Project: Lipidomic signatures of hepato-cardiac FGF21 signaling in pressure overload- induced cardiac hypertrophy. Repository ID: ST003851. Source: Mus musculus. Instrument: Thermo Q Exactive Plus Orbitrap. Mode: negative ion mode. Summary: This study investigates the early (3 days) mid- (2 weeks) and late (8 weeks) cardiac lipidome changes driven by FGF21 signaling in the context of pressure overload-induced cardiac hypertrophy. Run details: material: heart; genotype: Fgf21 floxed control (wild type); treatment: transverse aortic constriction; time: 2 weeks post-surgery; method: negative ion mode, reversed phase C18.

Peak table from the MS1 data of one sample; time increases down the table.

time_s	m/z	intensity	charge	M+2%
352	212.997	1.0e5	-	-
352	601.030	8.3e4	-	-
352	224.996	8.3e4	-	-
352	217.009	6.7e4	-	-
353	884.538	3.1e5	-	-
353	686.477	1.6e5	1	-
353	351.009	1.3e5	-	-
353	337.030	1.1e5	-	-
353	762.497	9.0e4	-	-
353	219.004	6.3e4	-	-
354	1025.506	7.9e4	-	-
354	730.483	7.3e4	-	-
354	796.522	8.2e4	-	-
354	573.037	7.0e4	-	-
355	946.455	1.0e5	1	-
355	314.861	7.7e4	-	-
355	379.020	7.3e4	-	-
355	208.984	6.4e4	-	-
356	258.901	3.6e5	-	-
356	778.569	2.2e5	1	-
356	215.845	1.7e5	-	-
356	287.904	1.1e5	-	-
356	199.850	1.0e5	-	-
356	308.998	9.9e4	-	-
356	301.956	8.4e4	-	-
356	332.827	7.6e4	-	-
356	249.978	7.1e4	-	-
356	259.901	7.0e4	-	-
357	201.858	2.7e5	-	-
357	892.547	2.0e5	1	-
357	198.863	1.1e5	-	-
357	202.993	1.0e5	-	-
357	212.997	8.5e4	-	-
357	331.003	8.3e4	-	-
357	587.015	6.4e4	-	-
358	429.037	8.1e4	-	-
358	762.529	7.9e4	-	-
358	776.524	6.9e4	-	-
359	845.428	3.1e5	1	-
359	335.014	8.6e4	-	-
359	230.988	8.2e4	-	-
359	305.003	8.1e4	-	-
359	336.993	7.5e4	-	-
359	865.570	6.7e4	-	-
359	621.038	6.3e4	-	-
359	497.024	9.5e4	-	-
360	790.539	2.9e5	1	16
360	555.046	6.3e4	-	-
360	523.040	6.7e4	-	-
360	421.012	6.3e4	-	-
361	543.046	9.4e4	-	-
361	223.019	7.0e4	-	-
361	491.034	6.4e4	-	-
362	259.001	1.5e5	-	-
362	273.017	1.4e5	-	-
362	767.544	1.3e5	-	-
362	784.514	8.2e4	1	-
362	163.000	6.9e4	-	-
362	202.939	6.4e4	-	-
363	941.541	1.3e5	-	-
363	766.522	1.2e5	-	-
363	533.042	9.6e4	-	-
363	401.006	9.1e4	-	-
363	449.023	9.0e4	-	-
363	363.009	8.4e4	-	-
363	245.004	7.7e4	-	-
363	173.925	1.7e5	-	-
363	894.549	1.4e5	-	-
363	816.534	1.3e5	1	48
363	212.997	9.8e4	-	-
363	467.014	8.6e4	-	-
363	319.039	7.6e4	-	-
363	657.056	7.4e4	-	-
363	493.049	6.9e4	-	-
364	766.540	2.9e5	-	-
364	974.492	2.6e5	-	-
364	419.033	9.2e4	-	-
364	238.994	8.6e4	-	-
364	451.003	8.1e4	-	-
364	581.044	6.8e4	-	-
364	940.538	2.1e5	-	-
364	220.887	1.2e5	-	-
364	589.032	7.1e4	-	-
364	221.004	7.0e4	-	-
364	843.551	6.6e4	-	-
364	399.010	6.5e4	-	-
365	369.036	9.8e4	-	-
365	895.552	8.4e4	-	-
365	611.034	8.2e4	-	-
365	359.014	6.6e4	-	-
365	597.055	6.5e4	-	-
366	814.553	1.1e5	-	-
366	255.006	7.9e4	-	-
366	613.030	7.1e4	-	-
366	174.998	6.8e4	-	-
366	565.012	6.5e4	-	-
367	693.038	7.3e4	-	-
367	647.052	6.5e4	-	-
368	720.499	1.0e5	-	-
368	298.996	8.7e4	-	-
368	248.999	8.4e4	-	-
368	651.028	6.8e4	-	-
368	198.941	6.8e4	-	-
368	358.996	7.9e4	-	-
368	603.047	6.3e4	-	-
369	355.020	1.8e5	-	-
369	192.988	9.4e4	-	-
369	276.992	8.4e4	-	-
369	245.004	8.2e4	-	-
369	797.518	7.4e4	-	-
369	836.524	7.3e4	-	-
369	236.995	6.7e4	-	-
370	332.998	7.4e4	-	-
370	222.884	6.8e4	-	-
370	886.554	1.0e5	-	-
370	435.008	7.0e4	-	-
371	796.514	1.8e5	-	-
371	832.551	1.5e5	1	-
371	287.904	1.2e5	-	-
371	240.990	7.1e4	-	-
371	395.015	6.8e4	-	-
372	765.518	1.6e5	-	-
372	385.011	6.8e4	-	-
372	367.020	6.3e4	-	-
373	885.551	1.9e5	-	-
373	773.525	1.2e5	-	-
373	784.551	1.1e5	1	-
373	385.031	7.3e4	-	-
373	377.025	6.6e4	-	-
373	808.514	1.5e5	1	-
374	301.956	1.2e5	-	-
374	369.000	9.8e4	-	-
374	262.995	9.3e4	-	-
374	551.033	7.7e4	-	-
374	264.991	7.3e4	-	-
374	363.009	7.3e4	-	-
375	293.176	9.8e4	-	-
375	315.008	7.0e4	-	-
375	777.529	6.9e4	-	-
375	193.086	6.6e4	-	-
375	399.027	6.3e4	-	-
375	397.011	6.4e4	-	-
375	229.861	6.3e4	-	-
376	860.582	3.7e5	1	20
376	491.342	1.8e5	-	-
376	641.359	7.5e4	-	-
376	359.846	7.3e4	-	-
376	185.002	6.9e4	-	-
376	215.845	2.1e5	-	-
376	537.329	1.6e5	-	-
376	199.850	1.4e5	-	-
376	926.593	1.2e5	1	-
376	413.006	7.8e4	-	-
377	840.568	7.4e4	-	-
378	198.864	2.7e5	-	-
378	259.901	1.9e5	-	-
378	539.035	7.1e4	-	-
378	493.013	6.3e4	-	-
379	343.853	1.7e5	-	-
379	202.856	1.7e5	-	-
379	314.861	1.3e5	-	-
379	157.900	1.1e5	-	-
379	256.906	9.7e4	-	-
380	845.428	2.8e5	-	-
380	820.551	2.7e5	1	-
380	871.444	2.5e5	1	-
380	839.564	2.2e5	-	-
380	340.860	2.0e5	-	-
380	866.593	1.9e5	1	-
380	161.912	1.6e5	-	-
380	473.283	1.5e5	-	-
380	836.418	1.4e5	-	-
380	298.866	7.5e4	-	-
380	431.016	6.5e4	-	-
380	559.041	6.5e4	-	-
382	820.514	3.2e5	-	-
382	766.540	3.0e5	-	-
382	796.514	2.8e5	-	-
382	936.456	2.3e5	-	-
382	339.200	2.0e5	-	-
382	897.551	1.6e5	-	-
382	297.163	1.5e5	-	-
382	178.977	1.4e5	-	-
382	297.153	1.4e5	-	-
382	525.239	1.0e5	-	-
382	183.933	1.0e5	-	-
382	197.002	9.9e4	-	-
382	212.997	9.9e4	-	-
382	363.029	9.7e4	-	-
382	525.019	8.6e4	-	-
382	586.297	8.1e4	-	-
382	367.004	7.9e4	-	-
382	623.034	6.8e4	-	-
384	206.972	2.5e5	-	-
384	760.492	2.4e5	-	-
384	512.281	2.1e5	-	-
384	887.437	1.9e5	-	-
384	180.972	1.8e5	-	-
384	797.534	1.7e5	-	-
384	194.923	1.6e5	-	-
